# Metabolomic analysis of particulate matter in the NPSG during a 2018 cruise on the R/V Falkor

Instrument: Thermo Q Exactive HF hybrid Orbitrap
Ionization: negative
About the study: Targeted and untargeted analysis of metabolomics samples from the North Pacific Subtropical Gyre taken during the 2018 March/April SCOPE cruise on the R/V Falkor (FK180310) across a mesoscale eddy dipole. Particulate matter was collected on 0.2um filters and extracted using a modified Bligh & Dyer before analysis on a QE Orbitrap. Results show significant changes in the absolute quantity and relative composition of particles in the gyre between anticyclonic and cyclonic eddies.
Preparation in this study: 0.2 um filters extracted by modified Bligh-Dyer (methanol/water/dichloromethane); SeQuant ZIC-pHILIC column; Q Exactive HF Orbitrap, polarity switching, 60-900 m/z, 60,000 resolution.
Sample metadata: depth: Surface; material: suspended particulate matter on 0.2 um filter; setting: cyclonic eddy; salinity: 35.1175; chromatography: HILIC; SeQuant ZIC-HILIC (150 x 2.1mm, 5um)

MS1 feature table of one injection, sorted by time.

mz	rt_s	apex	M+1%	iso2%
114.018	5	5.5e5	-	-
75.007	5	5.3e5	-	-
173.082	5	5.3e5	-	-
72.992	5	5.2e5	-	-
100.039	5	4.3e5	-	-
110.023	5	4.1e5	-	-
183.067	5	3.6e5	-	-
94.913	5	2.6e5	-	-
72.008	5	2.5e5	-	-
88.003	5	2.3e5	-	-
134.894	10	4.3e5	-	-
227.387	10	2.1e5	-	-
134.972	10	2.0e5	-	-
244.874	10	1.9e5	-	-
284.868	10	1.1e5	-	-
163.062	10	3.6e5	-	-
187.061	10	1.6e5	-	-
60.979	10	1.5e5	-	-
71.013	10	1.2e5	-	-
335.171	10	1.2e5	-	-
315.145	10	1.1e5	-	-
171.138	10	1.1e5	-	-
245.139	10	8.3e4	-	-
89.023	10	8.1e4	-	-
60.957	11	2.4e5	-	-
195.905	11	1.8e5	-	-
199.097	12	1.1e5	-	-
301.166	12	1.0e5	-	-
61.027	13	2.7e5	-	-
227.382	14	2.1e5	-	-
303.145	14	1.5e5	-	-
384.876	14	1.3e5	-	-
213.073	14	1.2e5	-	-
60.870	15	5.3e5	-	-
273.098	15	1.5e5	-	-
101.023	15	1.1e5	-	-
391.197	15	1.1e5	-	-
61.036	16	3.0e5	-	-
61.003	16	2.2e5	-	-
210.059	16	1.6e5	-	-
378.874	16	1.1e5	-	-
103.039	16	1.1e5	-	-
185.118	16	8.2e4	-	-
61.009	17	1.7e5	-	-
185.154	19	2.2e5	-	-
135.067	19	1.6e5	-	-
199.134	19	1.3e5	-	-
168.004	19	9.6e4	-	-
87.044	20	4.0e5	-	-
87.008	20	3.9e5	-	-
73.028	20	3.5e5	-	-
250.921	21	1.3e5	-	-
185.975	22	1.8e5	-	-
200.173	22	1.1e5	-	-
114.935	23	4.7e5	-	-
355.873	23	1.4e5	-	-
124.998	23	1.1e5	-	-
331.177	23	1.1e5	-	-
303.903	24	2.0e5	-	-
336.328	24	1.5e5	-	-
247.119	24	1.2e5	-	-
213.073	24	1.1e5	-	-
119.034	24	9.1e4	-	-
227.377	24	1.9e5	-	-
391.198	24	1.3e5	-	-
157.086	24	9.0e4	-	-
210.059	24	8.0e4	-	-
108.055	25	1.4e5	-	-
149.046	25	1.0e5	-	-
89.023	25	1.0e5	-	-
72.008	26	1.8e5	-	-
363.166	26	1.1e5	-	-
93.008	27	1.4e5	-	-
108.019	28	1.2e5	-	-
96.008	28	9.7e4	-	-
90.970	28	8.5e4	-	-
124.001	29	2.2e5	-	-
111.044	29	1.3e5	-	-
229.144	29	1.2e5	-	-
171.067	30	3.2e5	-	-
144.056	30	1.4e5	-	-
146.071	30	1.3e5	-	-
352.895	31	1.5e5	-	-
250.921	31	1.1e5	-	-
182.931	32	1.3e5	-	-
63.999	33	1.4e5	-	-
123.970	33	1.0e5	-	-
307.140	34	1.7e5	-	-
83.049	34	1.3e5	-	-
227.371	35	1.9e5	-	-
245.139	35	1.2e5	-	-
389.871	35	1.1e5	-	-
191.093	35	9.1e4	-	-
60.870	36	5.5e5	-	-
331.177	36	1.3e5	-	-
185.118	36	1.1e5	-	-
114.935	37	5.1e5	-	-
61.010	37	1.5e5	-	-
409.867	37	1.3e5	-	-
348.388	38	1.4e5	-	-
168.004	38	1.8e5	-	-
305.124	38	1.2e5	-	-
389.182	38	1.1e5	-	-
157.015	38	1.0e5	-	-
101.034	39	1.4e5	-	-
336.901	39	1.1e5	-	-
138.941	39	1.0e5	-	-
187.061	39	1.0e5	-	-
124.998	39	9.5e4	-	-
61.017	40	3.3e5	-	-
227.367	40	1.7e5	-	-
61.027	41	2.6e5	-	-
205.160	41	8.5e4	-	-
356.885	42	1.5e5	-	-
125.035	42	1.4e5	-	-
119.034	42	1.3e5	-	-
144.056	42	1.2e5	-	-
408.855	43	1.0e5	-	-
61.009	46	1.8e5	-	-
157.086	47	1.3e5	-	-
65.013	48	5.6e5	-	-
82.040	48	4.5e5	-	-
95.024	48	2.0e5	-	-
99.019	48	1.4e5	-	-
134.071	48	1.2e5	-	-
90.970	49	1.2e5	-	-
60.974	49	1.5e5	-	-
180.957	50	4.3e5	-	-
101.034	50	1.3e5	-	-
243.087	50	8.1e4	-	-
305.125	51	9.2e4	-	-
229.144	52	1.5e5	-	-
227.092	52	1.2e5	-	-
130.040	54	5.5e5	-	-
120.056	54	5.2e5	-	-
105.045	54	5.1e5	-	-
171.067	54	4.3e5	-	-
118.040	54	3.9e5	-	-
131.035	54	3.4e5	-	-
133.051	54	3.2e5	-	-
147.067	54	2.8e5	-	-
186.078	54	2.3e5	-	-
198.078	54	2.1e5	-	-
189.077	54	2.1e5	-	-
146.071	54	2.0e5	-	-
122.035	54	1.9e5	-	-
172.062	54	1.7e5	-	-
144.056	54	1.6e5	-	-
200.173	54	1.3e5	-	-
632.793	54	1.3e5	-	-
135.067	54	1.0e5	-	-
685.777	55	1.3e5	-	-
227.201	55	1.2e5	-	-
157.015	55	1.2e5	-	-
303.903	56	1.4e5	-	-
137.035	56	1.2e5	-	-
129.055	57	4.2e5	-	-
246.930	57	3.4e5	-	-
123.044	57	9.6e4	-	-
121.051	58	3.8e5	-	-
227.362	58	2.1e5	-	-
121.040	58	1.7e5	-	-
60.979	58	1.5e5	-	-
363.166	58	1.3e5	-	-
93.008	58	9.3e4	-	-
285.135	58	9.0e4	-	-
160.051	58	8.1e4	-	-
123.970	58	7.9e4	-	-
214.080	58	7.1e4	-	-
114.935	59	5.1e5	-	-
336.889	59	1.3e5	-	-
60.869	59	5.5e5	-	-
117.018	60	8.8e4	-	-
117.091	62	1.4e5	-	-
128.034	62	1.2e5	-	-
60.957	63	2.0e5	-	-
61.010	63	1.3e5	-	-
305.124	63	1.2e5	-	-
278.133	63	1.2e5	-	-
247.119	64	1.4e5	-	-
261.135	64	1.0e5	-	-
114.935	65	5.2e5	-	-
65.013	65	3.4e5	-	-
154.946	65	1.1e5	-	-
92.024	66	4.8e5	-	-
65.997	66	4.2e5	-	-
82.040	66	3.9e5	-	-
133.051	66	1.9e5	-	-
114.019	66	1.7e5	-	-
60.974	66	1.6e5	-	-
121.028	66	1.5e5	-	-
111.019	66	1.4e5	-	-
287.114	66	1.1e5	-	-
165.019	66	1.0e5	-	-
108.056	67	9.8e4	-	-
325.184	67	9.5e4	-	-
61.027	68	3.1e5	-	-
227.129	68	1.7e5	-	-
105.959	69	4.0e5	-	-
96.969	69	1.0e5	-	-
